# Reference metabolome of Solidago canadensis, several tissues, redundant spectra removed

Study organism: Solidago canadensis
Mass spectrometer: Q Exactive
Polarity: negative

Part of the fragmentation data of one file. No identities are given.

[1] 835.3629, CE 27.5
#Mass	Int.
59.0126	100
71.0127	10
73.0284	4
85.0285	5
101.0235	7
113.0236	5
161.0450	5
331.1769	9
373.1875	11

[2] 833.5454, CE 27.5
#Mass	Int.
83.0492	3
191.0559	2
253.0934	10
259.2073	5
277.2179	63
278.2213	6
303.1973	2
319.2285	100
320.2318	10

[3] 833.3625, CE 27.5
#Mass	Int.
59.0127	16
134.0368	40
149.0604	17
160.0162	27
175.0398	37
189.1280	7
193.0505	39
297.0988	100
298.1023	7
313.1819	48

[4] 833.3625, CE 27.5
#Mass	Int.
125.0237	5
151.0759	31
189.1283	5
195.0661	100
196.0694	5
219.0663	20
237.0771	7
313.1816	20
357.1198	48
358.1232	4

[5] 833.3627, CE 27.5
#Mass	Int.
125.0237	6
151.0760	32
189.1283	4
195.0662	100
196.0698	5
219.0664	13
237.0771	5
313.1819	15
357.1201	36
671.3094	12

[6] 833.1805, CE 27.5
#Mass	Int.
59.0127	6
121.0287	9
151.0031	7
243.0302	6
255.0302	17
271.0253	36
300.0281	71
301.0354	29
463.0892	100
464.0923	12

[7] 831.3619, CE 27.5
#Mass	Int.
119.0494	12
163.0396	14
189.1282	5
213.0555	9
241.0508	60
256.0744	39
271.0981	100
272.1015	8
313.1816	32
355.1194	22

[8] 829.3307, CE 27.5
#Mass	Int.
151.0031	13
241.0145	9
243.0300	14
270.0175	16
271.0251	27
298.0124	9
299.0203	100
503.2089	36
607.1316	29
811.3199	31

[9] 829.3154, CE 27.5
#Mass	Int.
59.0126	22
71.0127	10
73.0283	8
127.0757	15
191.0558	12
271.2072	10
289.2180	37
333.2078	100
334.2111	11
537.2717	23

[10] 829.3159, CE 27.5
#Mass	Int.
59.0126	100
71.0127	15
73.0284	15
101.0235	16
113.0236	7
148.0524	67
161.0450	7
163.0759	67
203.0559	6
373.1876	5

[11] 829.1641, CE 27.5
#Mass	Int.
133.0288	6
241.0144	9
242.0221	22
245.0093	8
270.0175	23
285.0410	8
298.0123	7
313.0359	100
314.0399	9
353.0886	7

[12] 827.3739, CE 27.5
#Mass	Int.
59.0126	29
71.0127	16
85.0285	8
89.0234	5
99.0442	26
101.0235	8
113.0236	10
579.3194	7
621.3293	100
622.3328	19

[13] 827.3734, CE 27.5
#Mass	Int.
59.0126	19
71.0127	24
85.0284	12
89.0234	8
99.0442	32
101.0235	15
113.0235	12
579.3187	100
580.3225	18
621.3291	20

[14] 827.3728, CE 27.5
#Mass	Int.
59.0126	22
69.0334	21
71.0127	7
85.0285	5
97.0285	52
115.0393	11
319.2285	25
417.2655	17
621.3292	100
622.3326	20

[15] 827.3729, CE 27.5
#Mass	Int.
59.0126	18
69.0334	22
71.0127	21
85.0284	15
97.0285	55
319.2282	29
417.2655	23
579.3182	100
580.3225	20
621.3294	27

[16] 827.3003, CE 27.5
#Mass	Int.
71.0127	48
75.0077	36
85.0285	50
99.0078	34
113.0236	54
179.0347	62
194.0584	51
209.0819	32
267.0728	87
827.3009	100

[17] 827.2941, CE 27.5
#Mass	Int.
151.0032	15
161.0238	18
243.0302	23
255.0301	20
271.0254	61
299.0204	100
300.0276	41
301.0355	17
623.1054	96
827.2922	38

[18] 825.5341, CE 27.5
#Mass	Int.
69.0334	4
85.0285	34
117.0338	100
118.0374	4
301.2180	24
319.2284	30
387.2550	87
388.2585	10
437.2706	88
438.2741	14

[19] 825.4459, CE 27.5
#Mass	Int.
59.0127	19
71.0127	13
97.0286	18
127.0758	27
189.1284	16
313.1818	71
331.1921	14
511.2562	100
512.2598	15
825.4454	19

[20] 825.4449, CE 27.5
#Mass	Int.
97.0285	18
127.0757	7
189.1283	8
205.0869	7
269.1916	4
283.1713	3
313.1816	40
314.1847	4
331.1921	100
332.1955	8

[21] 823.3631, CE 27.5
#Mass	Int.
59.0126	100
71.0127	11
73.0283	4
85.0284	5
101.0235	7
113.0236	4
313.1665	4
331.1768	9
361.1875	6
373.1875	12

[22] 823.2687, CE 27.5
#Mass	Int.
59.0126	3
148.0524	100
149.0557	4
163.0759	87
164.0792	5

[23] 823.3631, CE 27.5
#Mass	Int.
59.0127	96
71.0127	26
89.0234	17
101.0236	20
113.0235	16
331.1770	22
349.1870	9
387.1671	100
388.1706	10
391.1986	37

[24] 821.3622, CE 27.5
#Mass	Int.
125.0237	7
151.0759	37
195.0661	100
196.0695	5
219.0663	21
237.0770	8
331.1922	10
357.1199	24
689.3196	31
690.3238	7

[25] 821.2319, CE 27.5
#Mass	Int.
85.0284	10
93.0336	20
119.0495	12
145.0289	7
163.0396	10
173.0451	16
191.0558	100
327.0880	8
675.1951	6
821.2311	15

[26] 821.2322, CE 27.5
#Mass	Int.
93.0336	38
119.0495	30
145.0289	12
163.0396	29
173.0452	38
191.0560	100
327.0882	32
501.1416	16
675.1954	13
821.2314	28

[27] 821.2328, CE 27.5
#Mass	Int.
93.0336	48
119.0495	30
145.0289	14
163.0396	27
173.0452	31
191.0559	100
327.0883	22
501.1414	24
675.1945	17
821.2313	30

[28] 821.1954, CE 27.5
#Mass	Int.
151.0032	8
163.0398	6
191.0560	10
255.0303	16
271.0254	35
300.0282	68
301.0353	34
357.0987	44
463.0893	100
464.0917	10

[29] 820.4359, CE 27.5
#Mass	Int.
61.9872	100

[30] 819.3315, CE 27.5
#Mass	Int.
59.0126	100
71.0127	10
73.0284	4
85.0284	5
101.0235	8
113.0236	4
161.0450	5
269.1038	10
311.1144	11
463.2195	5

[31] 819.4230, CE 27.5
#Mass	Int.
61.9872	55
71.0127	10
78.9848	9
79.9563	17
80.9641	100
94.9799	21
148.9909	9
164.9859	16
225.0076	26
819.4225	94

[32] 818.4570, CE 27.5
#Mass	Int.
61.9872	100

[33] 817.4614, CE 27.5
#Mass	Int.
61.9872	100
71.0127	97
75.0077	12
171.1022	73
199.0976	10
201.1124	6
207.1022	8
253.0927	9
277.2179	80
278.2215	9

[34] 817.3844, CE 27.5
#Mass	Int.
59.0127	100
61.9872	19
71.0127	2
141.0164	57
277.2178	6
359.2214	5
397.1360	11
415.1473	2
437.1275	4
697.3398	3

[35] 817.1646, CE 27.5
#Mass	Int.
133.0288	4
161.0238	4
199.0399	6
201.0192	3
227.0350	3
243.0301	3
271.0253	44
272.0287	3
299.0203	100
300.0238	7

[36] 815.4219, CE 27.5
#Mass	Int.
78.9579	79
96.9686	18
152.9953	22
171.1023	57
209.1183	100
241.0121	40
255.2334	46
277.2178	76
725.3898	57
797.4103	18

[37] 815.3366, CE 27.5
#Mass	Int.
59.0127	19
71.0127	14
72.9920	12
89.0234	11
101.0235	9
119.0495	100
163.0396	51
375.2031	34
457.1362	22
815.3365	46

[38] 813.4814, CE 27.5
#Mass	Int.
59.0127	67
71.0127	11
89.0235	5
113.0237	7
277.2179	100
278.2212	10
291.2336	16
313.1817	26
319.2286	7
475.2353	5

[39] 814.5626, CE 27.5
#Mass	Int.
78.9580	3
125.0964	3
185.1181	7
197.1183	2
281.2492	39
282.2525	4
293.2130	100
294.2163	9
506.3264	19
507.3305	2

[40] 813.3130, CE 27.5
#Mass	Int.
78.9580	82
96.9687	59
233.0950	100
234.0985	5

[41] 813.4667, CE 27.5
#Mass	Int.
59.0127	25
109.0651	40
163.1125	19
207.1026	100
225.1133	35
253.0932	14
277.2179	83
443.1926	8
461.2043	11
721.4185	36

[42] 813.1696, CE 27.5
#Mass	Int.
133.0289	4
214.0269	4
241.0145	7
242.0222	18
245.0095	7
270.0175	19
285.0411	8
298.0125	7
313.0361	100
314.0402	10

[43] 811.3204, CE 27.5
#Mass	Int.
241.0144	43
242.0220	20
245.0094	34
270.0175	68
271.0251	58
298.0124	33
299.0202	100
607.1318	96
608.1349	14
811.3199	53

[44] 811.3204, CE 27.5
#Mass	Int.
241.0145	23
245.0093	19
270.0175	41
271.0251	49
298.0123	20
299.0202	100
300.0265	21
301.0357	18
607.1319	51
811.3200	71

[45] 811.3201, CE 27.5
#Mass	Int.
241.0144	41
242.0218	19
245.0095	35
270.0175	67
271.0251	56
298.0126	32
299.0202	100
503.2087	19
607.1319	94
811.3195	57

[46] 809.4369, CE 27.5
#Mass	Int.
119.0495	7
123.0444	6
134.0367	7
143.0497	7
163.0396	6
251.0717	10
280.0747	11
295.0982	10
357.0987	100
358.1022	10

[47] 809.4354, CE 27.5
#Mass	Int.
59.0127	20
61.9873	5
71.0127	19
85.0285	8
89.0235	11
101.0236	11
113.0237	8
119.0341	5
161.0241	6
809.4352	100

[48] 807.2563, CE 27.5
#Mass	Int.
99.9248	8
116.9278	100
117.9278	5
195.0661	6

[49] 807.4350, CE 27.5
#Mass	Int.
97.0285	9
189.1283	24
191.0711	7
205.0870	19
269.1915	4
312.1249	3
313.1816	100
314.1852	10
331.1922	42
332.1956	4

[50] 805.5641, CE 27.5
#Mass	Int.
99.0442	32
101.0599	31
275.2391	5
277.2182	9
301.2181	23
319.2277	6
401.2705	79
402.2737	17
403.2859	100
404.2894	14

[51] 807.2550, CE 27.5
#Mass	Int.
99.9249	8
116.9278	100
117.9279	6
195.0661	6

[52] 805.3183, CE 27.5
#Mass	Int.
59.0126	10
71.0127	8
108.0208	65
109.0291	11
152.0109	100
165.0189	23
180.0424	14
195.0661	18
225.0770	25
805.3156	78

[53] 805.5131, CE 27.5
#Mass	Int.
59.0126	2
71.0127	3
101.0235	3
195.1388	8
223.1340	5
253.0933	16
255.2334	5
275.2024	5
293.2130	100
294.2165	9

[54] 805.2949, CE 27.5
#Mass	Int.
59.0127	83
71.0127	76
89.0234	100
101.0236	38
119.0343	44
162.0319	52
177.0553	44
179.0558	47
191.0559	61
369.1353	45

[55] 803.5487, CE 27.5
#Mass	Int.
69.0334	2
99.0442	24
275.2381	2
301.2179	17
319.2285	7
401.2703	100
402.2738	13

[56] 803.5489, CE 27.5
#Mass	Int.
99.0442	28
301.2179	17
302.2218	2
319.2280	3
401.2704	100
402.2743	11

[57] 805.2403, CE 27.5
#Mass	Int.
99.9248	9
116.9277	100
117.9278	5
151.0758	2
195.0661	7
329.1762	2

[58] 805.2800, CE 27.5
#Mass	Int.
59.0127	100
71.0128	23
97.0649	36
115.0756	51
121.0287	42
185.1180	26
249.0619	28
329.1614	52
371.0994	67
389.1826	34

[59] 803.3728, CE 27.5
#Mass	Int.
59.0126	100
71.0127	10
73.0284	6
89.0233	5
96.9592	4
101.0235	9
113.0236	6
161.0450	4
315.1822	4
722.2917	5

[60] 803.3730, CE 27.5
#Mass	Int.
59.0127	100
71.0127	8
73.0284	3
85.0284	4
101.0235	7
113.0236	4
161.0451	6
315.1819	14
357.1927	21
358.1959	2

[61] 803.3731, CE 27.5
#Mass	Int.
59.0126	100
71.0127	11
73.0284	5
85.0284	5
89.0234	2
101.0235	8
113.0236	5
161.0451	5
315.1819	9
357.1926	7

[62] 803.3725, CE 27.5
#Mass	Int.
59.0126	100
71.0127	12
73.0283	4
85.0284	6
89.0233	3
101.0234	6
113.0235	5
161.0451	4
315.1819	8
357.1927	4

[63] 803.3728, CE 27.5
#Mass	Int.
59.0126	100
71.0127	24
73.0284	22
83.0128	7
89.0234	7
101.0235	25
113.0236	10
119.0342	4
149.0451	6
161.0450	9

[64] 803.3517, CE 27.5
#Mass	Int.
125.0238	7
151.0759	39
189.1283	6
195.0661	100
196.0696	5
219.0663	20
237.0771	8
313.1817	21
357.1199	32
671.3090	20

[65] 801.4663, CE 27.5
#Mass	Int.
59.0127	5
61.9872	13
201.1131	36
209.1182	85
210.1218	5
227.1290	12
235.0824	8
253.0934	12
277.2179	100
278.2215	11

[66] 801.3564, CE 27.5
#Mass	Int.
59.0126	100
71.0127	8
85.0285	4
101.0235	6
113.0236	4
161.0450	5
313.1660	5
315.1819	7
355.1772	6
357.1924	8

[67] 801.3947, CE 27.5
#Mass	Int.
107.0130	10
151.0031	34
178.9983	24
271.0253	54
299.0203	26
300.0279	41
301.0353	11
331.0466	100
332.0500	10
349.0570	57

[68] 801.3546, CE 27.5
#Mass	Int.
59.0126	100
71.0127	15
96.9591	65
101.0235	12
119.0495	64
135.0445	69
145.0289	46
161.0241	13
665.3003	10
801.3525	55

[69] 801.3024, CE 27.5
#Mass	Int.
59.0127	8
71.0127	2
78.9580	3
79.9563	3
96.9592	100
611.3450	2

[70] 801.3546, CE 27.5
#Mass	Int.
59.0126	100
71.0127	15
96.9591	65
101.0235	12
119.0495	64
135.0445	69
145.0289	46
161.0241	13
665.3003	10
801.3525	55

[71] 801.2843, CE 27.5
#Mass	Int.
59.0126	36
71.0127	21
85.0285	16
113.0235	22
119.0495	24
163.0395	25
249.0619	13
267.0726	59
387.1669	91
413.1097	100

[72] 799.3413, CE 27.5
#Mass	Int.
59.0127	100
71.0127	7
73.0285	2
85.0284	4
89.0234	2
96.9591	8
101.0234	6
113.0235	3
313.1664	11
355.1771	6

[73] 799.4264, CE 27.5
#Mass	Int.
78.9579	66
80.9641	12
96.9686	15
152.9954	16
201.1130	46
209.1182	44
241.0121	31
255.2333	36
709.3855	9
799.4259	100

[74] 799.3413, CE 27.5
#Mass	Int.
59.0127	100
71.0127	7
73.0285	2
85.0284	4
89.0234	2
96.9591	8
101.0234	6
113.0235	3
313.1664	11
355.1771	6

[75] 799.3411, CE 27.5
#Mass	Int.
59.0126	100
71.0127	8
85.0284	5
101.0235	6
113.0236	5
161.0448	5
271.0254	8
299.0201	16
313.1664	10
355.1767	11

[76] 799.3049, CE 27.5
#Mass	Int.
59.0126	100
71.0127	13
73.0284	3
85.0284	3
101.0235	5
113.0234	3
161.0452	2
203.0560	14
331.1770	4
373.1875	3

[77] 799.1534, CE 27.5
#Mass	Int.
59.0126	20
183.0448	9
199.0399	7
227.0350	7
255.0302	42
271.0253	44
283.0253	100
284.0289	9
299.0202	98
300.0240	8

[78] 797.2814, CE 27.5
#Mass	Int.
71.0127	5
73.0284	2
101.0235	3
133.0288	32
135.0445	15
161.0239	100
162.0273	5
179.0346	7
563.1782	80
564.1817	14

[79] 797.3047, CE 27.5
#Mass	Int.
151.0031	13
241.0144	12
243.0301	15
270.0175	17
271.0252	36
299.0203	100
300.0257	14
503.2086	11
593.1163	41
797.3040	38

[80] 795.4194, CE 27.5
#Mass	Int.
59.0127	19
71.0127	15
85.0285	13
89.0234	9
95.0129	5
99.0078	6
111.0079	5
113.0236	11
487.3462	5
795.4195	100

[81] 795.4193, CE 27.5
#Mass	Int.
59.0127	6
71.0127	12
75.0077	23
85.0285	24
88.9870	28
113.0236	21
439.3227	8
487.3441	13
663.3756	5
795.4214	100

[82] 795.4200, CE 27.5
#Mass	Int.
59.0126	100
71.0127	77
85.0285	20
89.0234	90
101.0235	40
113.0236	39
119.0342	39
179.0557	36
439.3225	40
795.4214	74

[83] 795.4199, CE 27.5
#Mass	Int.
59.0127	19
71.0127	18
85.0285	14
89.0234	12
95.0129	6
99.0078	5
113.0236	14
139.0032	5
487.3438	9
795.4191	100

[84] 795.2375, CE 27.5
#Mass	Int.
85.0285	6
87.0077	5
93.0336	21
119.0495	90
163.0396	66
173.0452	7
191.0558	74
337.0936	13
457.1362	100
458.1402	12

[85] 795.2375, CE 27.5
#Mass	Int.
85.0285	6
87.0077	5
93.0336	21
119.0495	90
163.0396	66
173.0452	7
191.0558	74
337.0936	13
457.1362	100
458.1402	12

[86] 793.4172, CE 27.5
#Mass	Int.
59.0126	14
71.0127	24
171.1022	24
199.0974	18
201.1130	27
207.1026	15
225.1134	20
253.0933	14
277.2178	100
757.4401	13

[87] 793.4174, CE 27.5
#Mass	Int.
59.0127	14
71.0127	28
171.1022	31
199.0977	22
201.1134	28
207.1026	20
225.1136	25
253.0933	15
277.2180	100
757.4397	14

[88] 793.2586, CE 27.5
#Mass	Int.
59.0126	4
132.0575	2
133.0652	100
134.0686	5
148.0524	29
163.0759	32
337.1300	2

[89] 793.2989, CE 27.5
#Mass	Int.
73.0284	8
99.0078	2
99.9249	10
116.9278	100
117.0185	14
117.9279	6

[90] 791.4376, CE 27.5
#Mass	Int.
61.9870	17
78.9580	100
96.9689	11
152.9954	47
209.1177	27
277.2181	19
293.2112	12
343.2512	11
479.2439	7
791.4320	10

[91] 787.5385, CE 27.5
#Mass	Int.
83.0491	3
99.0442	18
121.0651	19
125.0965	3
271.2074	2
289.2179	14
317.2128	3
373.2750	5
417.2655	100
418.2690	10

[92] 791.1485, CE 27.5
#Mass	Int.
133.0288	3
151.0032	3
199.0400	6
227.0351	3
243.0303	5
271.0254	47
272.0287	4
299.0203	100
300.0247	10
301.0356	4

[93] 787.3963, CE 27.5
#Mass	Int.
71.0127	10
78.9849	8
79.9563	16
80.9641	92
94.9799	21
148.9910	9
152.9857	8
164.9859	15
225.0076	25
787.3966	100

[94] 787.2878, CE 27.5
#Mass	Int.
79.9563	3
96.9592	100
195.0661	3

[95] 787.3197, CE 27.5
#Mass	Int.
59.0126	4
89.0234	4
133.0288	18
134.0368	8
135.0445	100
136.0478	4
161.0239	52
179.0346	55
625.2492	5
787.3188	45

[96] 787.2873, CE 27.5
#Mass	Int.
79.9563	3
96.9592	100
195.0662	4

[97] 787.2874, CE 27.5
#Mass	Int.
79.9563	3
96.9591	100
195.0661	5

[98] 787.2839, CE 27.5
#Mass	Int.
59.0126	35
65.0021	6
107.0130	11
121.0287	11
135.0445	8
151.0031	39
161.0239	11
178.9983	17
301.0359	100
302.0394	9

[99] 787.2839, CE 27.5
#Mass	Int.
59.0126	35
65.0021	6
107.0130	11
121.0287	11
135.0445	8
151.0031	39
161.0239	11
178.9983	17
301.0359	100
302.0394	9

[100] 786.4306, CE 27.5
#Mass	Int.
61.9872	100

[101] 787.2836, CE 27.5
#Mass	Int.
59.0126	5
89.0234	5
133.0288	38
135.0445	54
161.0239	100
162.0271	5
179.0346	32
625.2515	32
626.2552	6
787.2828	33

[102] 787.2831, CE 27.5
#Mass	Int.
71.0126	5
133.0288	35
134.0372	4
135.0445	55
161.0239	100
162.0274	4
179.0345	33
625.2509	33
626.2542	5
787.2820	37

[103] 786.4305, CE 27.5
#Mass	Int.
61.9872	100

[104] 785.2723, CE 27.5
#Mass	Int.
79.9563	3
96.9592	100
195.0662	6
329.1766	3

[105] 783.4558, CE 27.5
#Mass	Int.
59.0126	3
83.0492	4
163.1126	3
209.1183	100
210.1219	6
227.1290	11
253.0934	7
277.2179	50
278.2213	5
445.2080	2

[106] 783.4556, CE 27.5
#Mass	Int.
59.0126	4
71.0127	3
83.0491	3
209.1182	73
210.1217	5
227.1290	10
235.0825	7
253.0932	8
277.2179	100
278.2215	10

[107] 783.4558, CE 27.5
#Mass	Int.
59.0127	10
61.9872	15
80.9641	26
209.1183	100
210.1217	7
225.0077	7
227.1291	12
253.0933	8
277.2179	65
278.2216	8

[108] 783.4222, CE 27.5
#Mass	Int.
61.9872	23
71.0127	8
79.9563	14
80.9641	78
94.9799	17
152.9858	7
164.9860	12
225.0076	23
277.2181	9
783.4224	100

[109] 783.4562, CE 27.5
#Mass	Int.
59.0127	11
61.9872	5
80.9642	15
209.1184	73
225.0078	5
227.1291	9
235.0828	6
253.0935	9
277.2180	100
278.2214	11

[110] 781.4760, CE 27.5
#Mass	Int.
59.0127	32
61.9872	18
71.0127	41
85.0285	16
87.0077	7
89.0234	16
101.0235	29
113.0236	19
161.0450	9
781.4766	100

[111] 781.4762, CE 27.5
#Mass	Int.
59.0127	31
61.9872	20
71.0127	35
83.0129	7
85.0285	17
89.0234	14
101.0235	27
113.0236	15
161.0450	8
781.4771	100

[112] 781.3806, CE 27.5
#Mass	Int.
78.9580	57
96.9687	48
233.0950	100
234.0983	6

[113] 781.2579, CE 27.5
#Mass	Int.
59.0127	49
151.0031	32
178.9982	19
271.0254	47
299.0202	22
300.0280	35
301.0345	9
331.0467	100
332.0505	9
363.0730	16

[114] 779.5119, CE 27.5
#Mass	Int.
59.0126	3
69.0335	4
99.0442	17
317.2126	7
319.2283	7
335.2233	3
361.2392	38
362.2426	4
417.2655	100
418.2687	14

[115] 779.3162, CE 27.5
#Mass	Int.
75.0076	15
108.0208	45
109.0290	11
152.0109	100
153.0187	7
315.0732	5
429.1045	16
447.1153	18
557.1885	11
779.3141	87

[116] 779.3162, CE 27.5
#Mass	Int.
75.0076	15
108.0208	45
109.0290	11
152.0109	100
153.0187	7
315.0732	5
429.1045	16
447.1153	18
557.1885	11
779.3141	87

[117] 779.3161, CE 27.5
#Mass	Int.
60.9919	17
71.0127	3
85.0284	3
88.9870	100
113.0236	5
151.0760	5
195.0661	24
331.1921	6
357.1198	4
748.8380	4

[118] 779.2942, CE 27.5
#Mass	Int.
227.0351	50
229.0507	8
255.0303	85
256.0356	12
283.0255	24
284.0332	86
285.0408	100
447.0945	30
557.1677	21
779.2940	76
